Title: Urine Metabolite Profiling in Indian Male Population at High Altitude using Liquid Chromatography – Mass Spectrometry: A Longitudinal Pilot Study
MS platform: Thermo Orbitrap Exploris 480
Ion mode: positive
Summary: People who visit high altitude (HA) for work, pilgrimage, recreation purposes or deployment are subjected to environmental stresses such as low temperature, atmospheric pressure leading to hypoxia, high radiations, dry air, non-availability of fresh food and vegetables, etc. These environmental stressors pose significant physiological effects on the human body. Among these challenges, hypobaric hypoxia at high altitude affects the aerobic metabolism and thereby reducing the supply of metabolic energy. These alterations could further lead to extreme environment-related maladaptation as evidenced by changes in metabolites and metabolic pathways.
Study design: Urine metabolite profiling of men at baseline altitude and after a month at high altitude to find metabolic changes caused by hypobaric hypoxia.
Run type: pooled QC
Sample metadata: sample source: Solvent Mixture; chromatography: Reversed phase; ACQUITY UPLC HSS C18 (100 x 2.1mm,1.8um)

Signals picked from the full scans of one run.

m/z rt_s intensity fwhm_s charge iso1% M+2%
302.233 453 5.0e7 4 1 16 -
462.197 454 1.6e8 5 1 23 4
209.117 454 7.9e7 4 1 12 -
411.202 454 6.7e7 5 1 22 -
251.128 454 6.5e7 4 1 16 -
269.139 454 5.5e7 4 1 11 -
445.171 454 3.9e7 5 1 21 -
505.203 454 2.9e7 5 1 24 -
299.197 454 2.5e7 5 - - -
300.199 455 3.0e7 4 1 17 -
446.239 455 2.8e7 4 1 23 -
386.200 455 2.4e7 4 1 21 -
384.275 456 3.9e7 5 1 25 -
330.264 457 3.1e7 7 1 18 -
555.310 458 2.3e8 4 1 31 4
114.066 459 1.4e8 10 - - -
413.217 459 3.8e7 4 1 26 -
235.169 460 3.7e7 5 1 13 -
313.212 460 2.8e7 4 1 19 -
274.274 461 2.6e8 4 1 17 -
411.202 461 8.1e7 5 1 22 -
342.264 462 5.2e7 6 1 20 -
448.306 463 6.9e7 4 1 27 -
508.312 463 6.7e7 4 1 25 5
203.180 463 3.3e7 4 1 16 -
214.098 463 2.8e7 4 1 11 -
432.260 463 2.5e7 4 1 23 -
288.290 467 3.2e8 4 1 18 1
302.269 468 2.6e8 4 1 18 2
258.243 469 3.1e7 4 1 17 -
443.233 470 4.8e7 4 1 31 -
318.264 470 2.4e7 4 - - -
114.066 471 1.6e8 4 - - -
330.264 475 5.7e8 4 1 19 1
114.066 475 1.6e8 16 - - -
346.259 477 3.2e7 4 1 18 -
374.290 479 8.6e7 4 1 22 -
114.066 480 1.7e8 12 - - -
380.189 480 6.5e7 4 1 22 5
217.159 480 4.7e7 4 1 17 -
402.171 480 3.6e7 4 1 21 4
302.305 481 1.9e8 4 1 18 -
393.286 485 3.6e7 5 1 21 -
330.300 487 1.9e8 4 1 20 2
316.321 491 3.3e7 7 1 19 1
358.295 495 1.3e8 4 1 21 2
528.271 495 3.7e7 5 1 31 6
415.212 495 3.2e7 4 1 26 -
460.270 495 3.1e7 5 1 28 -
330.337 502 1.1e8 4 1 22 2
114.066 503 1.7e8 6 - - -
114.066 517 1.7e8 7 - - -
270.316 523 3.0e7 4 1 19 -
114.066 524 1.7e8 11 - - -
114.066 530 1.7e8 4 - - -
114.066 535 1.8e8 7 1 4 -
114.066 541 1.9e8 5 - - -
114.066 549 1.8e8 4 - - -
114.066 557 1.8e8 13 - - -
114.066 563 1.8e8 11 - - -
598.348 564 7.7e7 5 1 38 7
530.348 564 6.5e7 5 1 33 6
502.316 564 4.5e7 5 1 34 5
485.290 564 3.6e7 5 1 36 5
114.066 572 1.8e8 4 1 4 -
114.066 577 1.8e8 18 - - -
526.519 581 6.1e8 4 1 36 6
102.128 581 2.4e7 6 - - -
114.066 587 1.7e8 3 - - -
102.128 589 2.6e7 11 1 8 -
114.066 594 1.7e8 5 - - -
554.550 599 8.6e8 4 1 38 7
102.128 599 3.1e7 6 - - -
114.066 600 1.3e8 5 - - -
114.066 603 1.4e8 3 - - -
114.066 606 1.3e8 4 - - -
102.128 612 3.1e7 13 - - -
114.066 613 1.3e8 6 - - -
406.329 613 2.7e7 4 1 22 3
338.342 613 2.4e7 4 1 23 3
384.347 613 2.4e7 4 1 25 3
628.195 615 2.8e7 6 1 49 34
102.128 616 3.0e7 6 - - -
114.066 618 1.5e8 4 - - -
114.066 620 1.6e8 11 - - -
582.581 622 2.8e8 5 1 40 8
114.066 630 1.2e8 3 - - -
114.066 633 1.2e8 4 - - -
114.066 635 1.3e8 14 - - -
102.128 636 2.7e7 4 - - -
114.066 647 9.9e7 11 - - -
114.066 657 9.5e7 6 - - -
102.128 661 3.1e7 7 - - -
114.066 662 9.3e7 15 - - -
102.128 663 3.4e7 21 - - -
102.128 678 3.2e7 10 1 0 -
102.128 685 3.4e7 7 - - -
102.128 690 3.2e7 6 - - -
102.128 694 3.3e7 8 1 0 -
114.066 698 6.2e7 6 - - -
